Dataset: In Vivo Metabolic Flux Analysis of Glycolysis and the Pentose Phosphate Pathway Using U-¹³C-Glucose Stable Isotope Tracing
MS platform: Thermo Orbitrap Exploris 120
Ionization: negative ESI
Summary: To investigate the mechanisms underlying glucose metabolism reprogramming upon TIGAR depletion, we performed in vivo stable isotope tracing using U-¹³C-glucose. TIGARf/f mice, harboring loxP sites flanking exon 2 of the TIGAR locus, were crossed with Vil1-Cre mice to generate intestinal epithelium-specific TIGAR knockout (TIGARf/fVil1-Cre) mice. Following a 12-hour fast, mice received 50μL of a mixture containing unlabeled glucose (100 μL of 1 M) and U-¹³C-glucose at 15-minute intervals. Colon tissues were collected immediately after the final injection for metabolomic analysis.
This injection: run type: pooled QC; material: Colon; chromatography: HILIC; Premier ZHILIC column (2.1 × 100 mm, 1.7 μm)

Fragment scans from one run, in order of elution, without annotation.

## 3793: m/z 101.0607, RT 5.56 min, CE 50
strong (>30%): 57.0345 101.0609
medium (5-30%): 73.0300 92.1186

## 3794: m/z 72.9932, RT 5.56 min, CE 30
strong (>30%): 73.0296

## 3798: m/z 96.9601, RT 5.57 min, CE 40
strong (>30%): 78.9591
medium (5-30%): 96.9603

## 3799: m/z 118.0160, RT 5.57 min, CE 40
strong (>30%): 73.0296 74.0329
medium (5-30%): 100.0122
weak (<5%): 90.0099

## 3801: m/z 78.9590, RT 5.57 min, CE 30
strong (>30%): 78.9591

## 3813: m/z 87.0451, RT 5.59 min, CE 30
strong (>30%): 87.0452
medium (5-30%): 59.0140

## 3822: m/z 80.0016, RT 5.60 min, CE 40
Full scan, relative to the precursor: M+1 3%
strong (>30%): 80.0017
weak (<5%): 77.2725

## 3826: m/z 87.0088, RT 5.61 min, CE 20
strong (>30%): 87.0090
weak (<5%): 59.0143

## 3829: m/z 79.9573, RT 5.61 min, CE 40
strong (>30%): 79.9574
medium (5-30%): 59.1790 60.5298 72.3234 73.7919

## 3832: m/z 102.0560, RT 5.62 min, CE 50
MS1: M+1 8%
strong (>30%): 102.0561
medium (5-30%): 54.7321

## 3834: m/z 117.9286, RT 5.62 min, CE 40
strong (>30%): 117.9287
medium (5-30%): 74.0329 90.0097 100.9260
weak (<5%): 66.0097 74.0248 102.0400

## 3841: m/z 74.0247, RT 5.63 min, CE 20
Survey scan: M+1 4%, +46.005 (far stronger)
strong (>30%): 74.0248
weak (<5%): 57.1445

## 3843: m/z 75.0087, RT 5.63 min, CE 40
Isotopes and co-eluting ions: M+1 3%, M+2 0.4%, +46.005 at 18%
strong (>30%): 75.0087
weak (<5%): 72.9932

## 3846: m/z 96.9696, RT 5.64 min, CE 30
strong (>30%): 78.9591 96.9697

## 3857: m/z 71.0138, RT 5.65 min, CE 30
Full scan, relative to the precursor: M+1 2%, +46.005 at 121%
strong (>30%): 71.0139
medium (5-30%): 60.9436

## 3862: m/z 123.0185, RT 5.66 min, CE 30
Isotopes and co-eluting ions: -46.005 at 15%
strong (>30%): 79.9576
medium (5-30%): 62.5041 69.7505 89.9428

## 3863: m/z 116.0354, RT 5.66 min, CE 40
strong (>30%): 99.9258
medium (5-30%): 116.0355

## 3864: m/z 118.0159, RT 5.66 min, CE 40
strong (>30%): 100.9260 118.0159
medium (5-30%): 74.0248 74.0330 90.0098
weak (<5%): 66.0098

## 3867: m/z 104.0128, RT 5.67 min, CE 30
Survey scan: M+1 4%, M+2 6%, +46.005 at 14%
strong (>30%): 75.0090
medium (5-30%): 53.9200 59.0141 59.9200

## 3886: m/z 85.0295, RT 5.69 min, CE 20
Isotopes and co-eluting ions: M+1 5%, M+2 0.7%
strong (>30%): 59.0141

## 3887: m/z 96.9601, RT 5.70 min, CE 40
strong (>30%): 78.9591 96.9604

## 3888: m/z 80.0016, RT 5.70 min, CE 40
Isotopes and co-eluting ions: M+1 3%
strong (>30%): 80.0017
weak (<5%): 58.2442 63.7757

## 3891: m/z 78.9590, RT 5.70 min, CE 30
strong (>30%): 78.9590
weak (<5%): 78.9190

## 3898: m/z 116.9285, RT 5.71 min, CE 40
strong (>30%): 90.0098
medium (5-30%): 66.0099 100.9265

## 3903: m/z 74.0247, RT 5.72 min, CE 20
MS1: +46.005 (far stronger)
strong (>30%): 74.0247

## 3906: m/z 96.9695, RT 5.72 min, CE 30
strong (>30%): 78.9590 96.9695

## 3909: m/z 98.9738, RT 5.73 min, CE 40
strong (>30%): 78.9592 80.9634 98.9739

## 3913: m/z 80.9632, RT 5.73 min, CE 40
strong (>30%): 80.9633
weak (<5%): 80.9167

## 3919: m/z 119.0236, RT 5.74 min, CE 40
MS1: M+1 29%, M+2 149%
strong (>30%): 66.0098 76.9703 92.0133 93.0211
medium (5-30%): 65.0146 66.0653

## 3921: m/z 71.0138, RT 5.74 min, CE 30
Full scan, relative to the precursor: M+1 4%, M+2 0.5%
strong (>30%): 71.0139
weak (<5%): 53.4495

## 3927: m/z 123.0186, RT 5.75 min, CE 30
strong (>30%): 79.9576
medium (5-30%): 86.8778 98.1421 107.1539

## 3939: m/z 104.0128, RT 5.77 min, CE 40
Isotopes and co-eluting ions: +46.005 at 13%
strong (>30%): 104.0128
weak (<5%): 52.9010 72.5671 90.9998

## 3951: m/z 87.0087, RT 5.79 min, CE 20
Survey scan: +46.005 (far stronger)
strong (>30%): 87.0091
medium (5-30%): 51.4159 72.4821 80.5097

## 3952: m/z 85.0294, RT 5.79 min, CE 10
strong (>30%): 84.9907 85.0043
medium (5-30%): 85.0294

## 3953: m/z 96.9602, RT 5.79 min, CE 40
strong (>30%): 78.9591
medium (5-30%): 96.9604

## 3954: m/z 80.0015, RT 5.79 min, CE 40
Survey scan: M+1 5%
strong (>30%): 80.0016
medium (5-30%): 79.9573 79.9632
weak (<5%): 78.9592

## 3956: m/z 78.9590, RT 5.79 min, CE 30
strong (>30%): 78.9591

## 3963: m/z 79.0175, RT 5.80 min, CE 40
strong (>30%): 78.9591

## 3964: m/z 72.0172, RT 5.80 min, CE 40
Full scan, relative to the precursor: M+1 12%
strong (>30%): 56.8133 72.0174

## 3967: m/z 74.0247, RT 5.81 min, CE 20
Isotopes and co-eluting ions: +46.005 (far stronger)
strong (>30%): 74.0248
